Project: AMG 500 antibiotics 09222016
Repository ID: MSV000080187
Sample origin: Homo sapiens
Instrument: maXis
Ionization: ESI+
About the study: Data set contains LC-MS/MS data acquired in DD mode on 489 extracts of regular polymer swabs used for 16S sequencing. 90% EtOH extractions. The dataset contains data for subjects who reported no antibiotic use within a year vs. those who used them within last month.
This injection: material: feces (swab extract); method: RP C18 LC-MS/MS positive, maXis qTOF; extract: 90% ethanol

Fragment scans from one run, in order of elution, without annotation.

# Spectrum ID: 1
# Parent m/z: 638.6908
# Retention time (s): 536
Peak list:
252.3021(16)
264.3031(100)
265.3068(19)
282.3168(21)
590.6641(14)
602.6655(53)
603.6694(18)
620.6791(62)
621.6815(27)
622.6900(14)
//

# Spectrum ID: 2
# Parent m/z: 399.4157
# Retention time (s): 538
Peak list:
97.0783(9)
109.0785(21)
131.0983(8)
145.1224(9)
153.9408(6)
187.1741(6)
213.1901(6)
327.3492(8)
397.4328(10)
399.4139(100)
//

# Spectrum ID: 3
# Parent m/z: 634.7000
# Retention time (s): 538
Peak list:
250.2862(53)
252.3014(13)
264.3041(100)
265.3073(13)
282.3176(16)
590.6562(10)
602.6633(34)
616.6818(48)
617.6876(17)
620.6794(35)
//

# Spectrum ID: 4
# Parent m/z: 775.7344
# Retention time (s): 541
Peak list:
227.2318(42)
228.2380(6)
255.2668(100)
256.2699(18)
283.3016(100)
284.3040(16)
311.3369(48)
312.3401(8)
//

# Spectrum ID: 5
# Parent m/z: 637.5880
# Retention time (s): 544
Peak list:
236.2695(11)
250.2869(29)
251.2914(7)
264.3060(44)
602.6732(17)
616.6882(23)
617.6932(10)
620.6853(29)
621.6895(11)
637.5916(100)
//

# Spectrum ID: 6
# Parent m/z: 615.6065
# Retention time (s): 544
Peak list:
135.1371(5)
226.2116(22)
227.2330(100)
228.2350(17)
255.2661(64)
256.2740(9)
264.3065(5)
283.3024(94)
284.3066(13)
312.3410(5)
//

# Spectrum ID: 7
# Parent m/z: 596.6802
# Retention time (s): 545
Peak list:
160.0979(9)
266.3202(14)
284.3348(19)
285.3405(15)
302.3473(10)
311.3373(12)
312.3715(22)
578.6678(100)
579.6710(42)
596.6848(39)
//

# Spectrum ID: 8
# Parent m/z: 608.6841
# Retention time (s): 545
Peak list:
236.2714(100)
237.2733(8)
250.2886(41)
251.2921(10)
254.2848(19)
264.3052(24)
265.3102(9)
572.6543(11)
590.6693(47)
591.6710(16)
//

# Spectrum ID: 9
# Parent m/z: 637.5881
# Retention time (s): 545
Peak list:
227.2375(12)
236.2715(19)
250.2884(31)
252.3034(17)
264.3058(56)
602.6733(18)
616.6854(15)
617.6996(12)
620.6838(13)
637.5912(100)
//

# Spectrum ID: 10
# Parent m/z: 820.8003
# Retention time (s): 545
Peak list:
227.2326(6)
255.2690(26)
256.2702(5)
283.3027(7)
309.3238(22)
310.3206(4)
311.3361(12)
817.7761(5)
818.7765(11)
820.8032(100)
//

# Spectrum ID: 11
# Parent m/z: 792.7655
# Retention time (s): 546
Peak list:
81.0780(2)
227.2341(95)
228.2403(15)
255.2691(59)
256.2719(7)
283.3041(68)
284.3060(11)
311.3392(100)
312.3424(22)
792.7660(63)
//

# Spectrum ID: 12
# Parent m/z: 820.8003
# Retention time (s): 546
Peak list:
227.2330(17)
255.2686(50)
256.2678(6)
283.3026(7)
309.3227(25)
310.3252(6)
311.3371(13)
541.4506(4)
818.7913(17)
820.8022(100)
//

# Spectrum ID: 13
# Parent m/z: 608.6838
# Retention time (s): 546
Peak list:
224.2689(14)
236.2717(100)
237.2755(26)
250.2875(65)
251.2908(17)
254.2843(16)
264.3071(20)
572.6533(19)
590.6688(94)
591.6686(24)
//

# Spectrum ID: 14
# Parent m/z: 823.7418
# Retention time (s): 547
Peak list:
227.2319(1)
255.2702(4)
283.2997(3)
309.3228(4)
310.3293(4)
311.3381(3)
819.7691(2)
820.8025(23)
821.8063(11)
823.7448(100)
//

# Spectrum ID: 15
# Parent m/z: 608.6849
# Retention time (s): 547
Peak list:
224.2684(9)
236.2722(100)
237.2781(13)
250.2909(39)
251.2935(8)
254.2853(11)
264.3077(26)
572.6547(9)
590.6722(64)
591.6751(24)
//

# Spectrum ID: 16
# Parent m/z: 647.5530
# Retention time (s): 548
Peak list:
147.1388(11)
235.0871(16)
262.2921(9)
284.3388(10)
291.1574(17)
347.2284(17)
441.3534(10)
630.7080(30)
631.7165(8)
647.5510(100)
//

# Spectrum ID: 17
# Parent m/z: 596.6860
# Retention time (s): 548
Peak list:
256.3010(14)
266.3236(14)
284.3372(24)
294.3586(15)
302.3475(11)
312.3710(29)
578.6683(100)
579.6718(24)
580.6844(17)
596.6838(56)
//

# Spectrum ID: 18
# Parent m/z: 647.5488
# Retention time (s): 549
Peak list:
147.1411(15)
235.0820(7)
284.3360(9)
291.1575(22)
347.2296(27)
348.2351(7)
441.3557(7)
630.7088(16)
631.7127(8)
647.5542(100)
//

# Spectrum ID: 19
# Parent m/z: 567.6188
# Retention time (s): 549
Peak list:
83.0952(41)
109.1154(52)
121.1194(77)
227.2309(34)
247.2838(46)
265.2932(100)
282.3232(36)
283.3095(38)
310.3537(49)
548.6293(42)
//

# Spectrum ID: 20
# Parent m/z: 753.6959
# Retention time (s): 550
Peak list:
255.2669(3)
284.3067(1)
309.3273(1)
311.3401(1)
497.4188(1)
525.4543(1)
709.4877(4)
710.4854(2)
711.4812(2)
753.6957(100)
//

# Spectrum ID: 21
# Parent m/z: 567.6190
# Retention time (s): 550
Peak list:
85.1129(16)
97.1148(17)
181.1861(15)
247.2796(15)
265.2915(100)
267.3182(23)
283.2967(17)
285.3222(29)
310.3569(19)
548.6182(18)
//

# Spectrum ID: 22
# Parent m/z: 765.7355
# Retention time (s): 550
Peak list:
107.1023(2)
215.1583(2)
223.2452(2)
233.2061(1)
283.3051(1)
309.3220(3)
311.3407(5)
312.3358(1)
625.5261(2)
765.7340(100)
//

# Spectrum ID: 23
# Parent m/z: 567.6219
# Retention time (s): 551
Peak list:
97.1159(29)
107.1055(21)
181.1877(23)
247.2785(25)
265.2923(100)
266.2943(43)
282.3240(24)
283.3024(43)
285.3200(40)
548.6274(27)
//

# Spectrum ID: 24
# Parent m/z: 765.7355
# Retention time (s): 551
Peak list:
121.1179(1)
140.1340(1)
142.0918(1)
283.3083(3)
284.3040(2)
309.3240(4)
311.3445(5)
312.3414(1)
609.5211(1)
765.7336(100)
//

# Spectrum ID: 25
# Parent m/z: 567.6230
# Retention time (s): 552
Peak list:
95.0974(21)
97.1163(21)
255.2735(21)
265.2924(100)
266.2939(24)
283.3075(30)
284.3434(25)
285.3217(35)
548.6396(26)
565.6561(18)
//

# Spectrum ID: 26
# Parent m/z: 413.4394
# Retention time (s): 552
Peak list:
79.0663(5)
97.0815(20)
109.0816(17)
110.0794(5)
123.0998(7)
157.1301(6)
177.1451(5)
243.2426(10)
411.3261(6)
413.4383(100)
//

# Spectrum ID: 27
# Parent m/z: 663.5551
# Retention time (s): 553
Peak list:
327.1287(26)
383.1998(27)
439.2727(31)
440.2744(15)
495.3394(35)
551.4122(20)
552.4230(12)
607.4838(89)
608.4891(28)
663.5544(100)
//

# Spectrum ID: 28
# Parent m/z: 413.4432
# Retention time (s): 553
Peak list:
81.0833(11)
97.0793(36)
109.0811(33)
123.0957(10)
123.1345(6)
146.1206(8)
257.2740(9)
341.3622(6)
411.4530(19)
413.4400(100)
//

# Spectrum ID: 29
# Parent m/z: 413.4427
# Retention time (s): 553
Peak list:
95.0974(8)
97.0793(63)
98.0817(11)
109.0823(16)
121.1212(12)
123.1030(8)
123.1369(11)
395.4325(9)
411.4682(9)
413.4404(100)
//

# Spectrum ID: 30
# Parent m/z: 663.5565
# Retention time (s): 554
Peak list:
251.0873(16)
327.1277(23)
383.1991(25)
439.2716(45)
495.3431(43)
496.3495(18)
551.4164(32)
607.4846(91)
608.4871(35)
663.5536(100)
//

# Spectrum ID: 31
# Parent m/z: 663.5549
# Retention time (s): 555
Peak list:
251.0846(17)
327.1285(35)
383.2004(24)
439.2722(56)
440.2747(16)
495.3432(43)
551.4106(27)
607.4844(78)
608.4909(34)
663.5570(100)
//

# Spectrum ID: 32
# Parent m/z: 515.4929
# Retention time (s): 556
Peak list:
89.0188(24)
115.0377(16)
143.0379(100)
145.0352(3)
161.0513(17)
213.1990(2)
329.2672(16)
//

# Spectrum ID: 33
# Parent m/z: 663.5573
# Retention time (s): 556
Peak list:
251.0865(24)
327.1308(43)
383.2008(57)
439.2723(100)
440.2775(44)
495.3428(92)
496.3463(31)
551.4178(42)
607.4869(77)
663.5572(89)
//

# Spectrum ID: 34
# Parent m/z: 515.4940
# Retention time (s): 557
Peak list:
89.0192(26)
91.0157(4)
115.0384(14)
143.0386(100)
144.0421(4)
145.0351(5)
161.0524(8)
176.9908(4)
329.2611(15)
330.2728(3)
//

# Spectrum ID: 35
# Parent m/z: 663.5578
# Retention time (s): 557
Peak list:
251.0854(20)
327.1299(56)
383.2044(41)
439.2722(91)
440.2768(32)
495.3434(60)
551.4169(31)
607.4818(81)
608.4885(41)
663.5582(100)
//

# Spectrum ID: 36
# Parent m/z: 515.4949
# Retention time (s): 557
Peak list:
89.0190(17)
115.0395(8)
143.0390(100)
144.0414(5)
161.0524(10)
179.0672(2)
329.2701(10)
332.2650(2)
//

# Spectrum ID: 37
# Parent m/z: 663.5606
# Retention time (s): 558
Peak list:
251.0881(17)
327.1299(36)
383.1999(54)
439.2739(99)
495.3449(65)
496.3487(25)
551.4189(37)
607.4885(100)
608.4896(26)
663.5602(94)
//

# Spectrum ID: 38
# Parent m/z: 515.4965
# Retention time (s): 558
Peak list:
89.0184(18)
115.0393(7)
143.0385(100)
144.0415(4)
161.0520(10)
179.0771(2)
329.2685(9)
//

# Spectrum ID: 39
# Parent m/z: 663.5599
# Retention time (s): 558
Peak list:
262.2947(25)
327.1278(36)
383.2002(53)
439.2756(54)
440.2759(23)
495.3480(62)
551.4132(28)
607.4900(76)
608.4897(48)
663.5582(100)
//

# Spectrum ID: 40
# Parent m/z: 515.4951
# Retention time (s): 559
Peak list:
85.1162(3)
89.0189(14)
90.0233(2)
107.0116(2)
115.0394(13)
143.0394(100)
144.0386(6)
161.0558(7)
329.2686(4)
330.2625(3)
//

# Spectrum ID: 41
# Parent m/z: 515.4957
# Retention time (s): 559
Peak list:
89.0193(14)
115.0386(3)
135.0719(2)
143.0390(100)
144.0406(3)
145.0368(3)
161.0529(11)
329.2741(7)
330.2714(3)
//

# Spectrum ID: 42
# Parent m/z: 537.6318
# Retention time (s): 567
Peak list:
116.0391(3)
151.1342(2)
250.0241(2)
281.3450(39)
282.3303(100)
283.3321(30)
299.3601(70)
300.3216(2)
300.3601(4)
537.6296(49)
//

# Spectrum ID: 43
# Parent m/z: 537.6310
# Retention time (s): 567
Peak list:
254.3008(2)
281.3457(29)
282.3296(100)
283.3347(16)
284.3381(3)
299.3036(2)
299.3596(46)
300.3688(10)
384.3820(2)
537.6331(34)
//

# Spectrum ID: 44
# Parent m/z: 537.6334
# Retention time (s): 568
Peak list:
99.0615(3)
281.3476(37)
282.3311(100)
283.3325(21)
299.3601(59)
300.3639(15)
301.3624(3)
309.3850(3)
519.6181(3)
537.6321(46)
//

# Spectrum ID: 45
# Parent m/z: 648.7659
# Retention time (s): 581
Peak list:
121.1280(5)
253.3199(4)
264.3254(100)
265.3288(26)
282.3428(17)
612.7415(8)
613.7339(4)
630.7537(59)
631.7548(26)
632.7595(8)
//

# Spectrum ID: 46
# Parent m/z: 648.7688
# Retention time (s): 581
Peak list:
82.0828(4)
264.3256(100)
265.3281(17)
266.3323(4)
282.3420(17)
612.7386(10)
613.7444(8)
630.7530(51)
631.7570(24)
632.7627(8)
//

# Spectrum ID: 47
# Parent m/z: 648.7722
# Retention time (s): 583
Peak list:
247.2985(3)
264.3260(100)
265.3290(14)
282.3420(16)
600.7382(3)
612.7388(7)
630.7558(41)
631.7556(17)
632.7584(9)
//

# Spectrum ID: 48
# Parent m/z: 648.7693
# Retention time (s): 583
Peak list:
82.0822(3)
264.3267(100)
265.3282(16)
266.3354(3)
282.3412(21)
612.7415(11)
613.7537(5)
630.7543(48)
631.7596(19)
632.7681(3)
//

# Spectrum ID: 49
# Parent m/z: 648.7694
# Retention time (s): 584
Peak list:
264.3266(100)
265.3308(18)
282.3401(15)
283.3402(4)
600.7458(5)
612.7335(8)
613.7435(6)
630.7555(70)
631.7587(26)
632.7650(5)
//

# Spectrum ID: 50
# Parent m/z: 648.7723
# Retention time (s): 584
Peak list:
264.3274(100)
265.3318(16)
282.3435(11)
283.3438(3)
600.7443(5)
612.7391(8)
613.7478(9)
630.7551(54)
631.7604(21)
632.7663(4)
//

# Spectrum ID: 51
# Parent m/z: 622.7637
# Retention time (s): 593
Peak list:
121.1310(3)
236.2929(10)
250.3142(4)
264.3334(100)
282.3486(10)
283.3516(5)
574.7341(5)
586.7335(12)
604.7472(52)
605.7537(15)
//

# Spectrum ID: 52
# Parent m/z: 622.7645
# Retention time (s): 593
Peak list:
135.1482(3)
236.2976(11)
237.3004(7)
264.3330(100)
282.3482(11)
574.7172(2)
586.7352(13)
604.7519(55)
605.7531(28)
606.7687(4)
//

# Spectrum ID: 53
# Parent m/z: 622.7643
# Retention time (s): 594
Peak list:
236.2937(17)
250.3145(4)
254.3093(4)
264.3333(100)
282.3498(12)
574.7298(4)
586.7295(15)
587.7406(7)
604.7520(63)
605.7537(23)
//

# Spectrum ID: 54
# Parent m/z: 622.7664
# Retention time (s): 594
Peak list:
236.2939(15)
250.3129(8)
254.3094(6)
282.3488(19)
574.7326(6)
586.7361(16)
587.7383(6)
604.7490(100)
605.7504(30)
606.7622(7)
//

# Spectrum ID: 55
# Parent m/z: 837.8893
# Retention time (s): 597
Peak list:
311.3720(2)
312.3738(1)
553.5455(1)
833.9305(1)
834.9446(1)
835.9418(1)
837.8870(100)
//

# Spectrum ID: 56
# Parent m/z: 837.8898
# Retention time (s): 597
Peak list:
311.3734(4)
312.3787(3)
553.5361(1)
554.5393(1)
833.9377(1)
834.9335(1)
835.6437(1)
837.8870(100)
//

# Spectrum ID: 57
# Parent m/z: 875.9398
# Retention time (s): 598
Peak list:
283.3351(96)
284.3383(16)
311.3728(100)
312.3756(19)
//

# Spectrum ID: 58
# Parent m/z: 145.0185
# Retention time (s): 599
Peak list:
121.9949(100)
123.9950(22)
131.9953(17)
//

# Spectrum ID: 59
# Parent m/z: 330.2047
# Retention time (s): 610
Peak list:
124.0870(100)
125.0718(8)
148.0916(12)
165.1142(11)
165.1266(17)
207.1258(82)
208.1230(20)
227.2046(9)
230.1392(14)
309.8560(12)
//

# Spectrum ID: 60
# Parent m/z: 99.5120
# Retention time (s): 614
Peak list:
77.9986(6)
78.9958(2)
87.0039(43)
87.0326(3)
88.0033(12)
89.0046(3)
90.9457(6)
96.0086(31)
97.0089(100)
98.0076(11)
//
